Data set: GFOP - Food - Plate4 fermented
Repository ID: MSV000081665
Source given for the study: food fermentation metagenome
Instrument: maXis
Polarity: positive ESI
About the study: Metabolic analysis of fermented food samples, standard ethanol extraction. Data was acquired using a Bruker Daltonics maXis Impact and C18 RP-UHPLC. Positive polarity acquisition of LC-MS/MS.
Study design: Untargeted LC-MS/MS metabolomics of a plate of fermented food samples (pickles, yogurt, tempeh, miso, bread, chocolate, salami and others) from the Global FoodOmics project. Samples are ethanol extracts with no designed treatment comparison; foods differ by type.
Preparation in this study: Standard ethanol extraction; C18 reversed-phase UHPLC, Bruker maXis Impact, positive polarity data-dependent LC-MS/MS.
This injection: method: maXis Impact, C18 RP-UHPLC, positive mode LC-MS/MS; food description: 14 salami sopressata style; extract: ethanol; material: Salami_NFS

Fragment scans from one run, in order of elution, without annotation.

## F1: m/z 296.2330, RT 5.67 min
strong (>30%): 193.1708 264.2075
medium (5-30%): 114.0668 154.1566 236.2115 265.2097 296.2297
weak (<5%): 128.0819 133.0665 183.1721

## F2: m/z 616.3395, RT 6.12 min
strong (>30%): 286.1438
medium (5-30%): 201.0527 287.1472
weak (<5%): 117.0930 288.1515 333.2002 335.2150 455.9907 476.0048 477.9858 540.0035 558.0137

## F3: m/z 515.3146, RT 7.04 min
strong (>30%): 104.1068 459.2465
medium (5-30%): 146.9808 184.0750 313.2744 457.2626 460.2528 478.3292

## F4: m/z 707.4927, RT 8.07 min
strong (>30%): 707.4903
weak (<5%): 184.0726

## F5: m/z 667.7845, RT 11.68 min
strong (>30%): 667.7866
medium (5-30%): 135.0007 359.2076 423.2616

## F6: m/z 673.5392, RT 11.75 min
strong (>30%): 673.5386
medium (5-30%): 369.3058 370.3060 409.3293 563.4874
weak (<5%): 395.3091

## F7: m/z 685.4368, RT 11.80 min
strong (>30%): 685.4362

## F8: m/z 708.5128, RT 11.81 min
strong (>30%): 495.2673 551.3304 607.3917 608.3944 663.4551 664.4618
medium (5-30%): 439.2027 496.2686 497.2723 552.3325 609.3963 665.4608
weak (<5%): 383.1375 440.2118 553.3408 663.3628 664.3891 666.4586 705.4751 706.1391 708.5095

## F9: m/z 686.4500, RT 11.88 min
strong (>30%): 686.4479
medium (5-30%): 670.7839
weak (<5%): 417.2530 452.2856 671.1160

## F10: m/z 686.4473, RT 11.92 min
strong (>30%): 686.4518
medium (5-30%): 287.1861 670.7755 671.1189 671.4540
weak (<5%): 481.3137 616.4868

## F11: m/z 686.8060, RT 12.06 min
strong (>30%): 686.7979
medium (5-30%): 132.9906 615.5009 616.4976

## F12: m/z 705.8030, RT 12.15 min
strong (>30%): 641.5115 705.7979
medium (5-30%): 423.2627 475.2997 642.4989 690.4677 690.7887
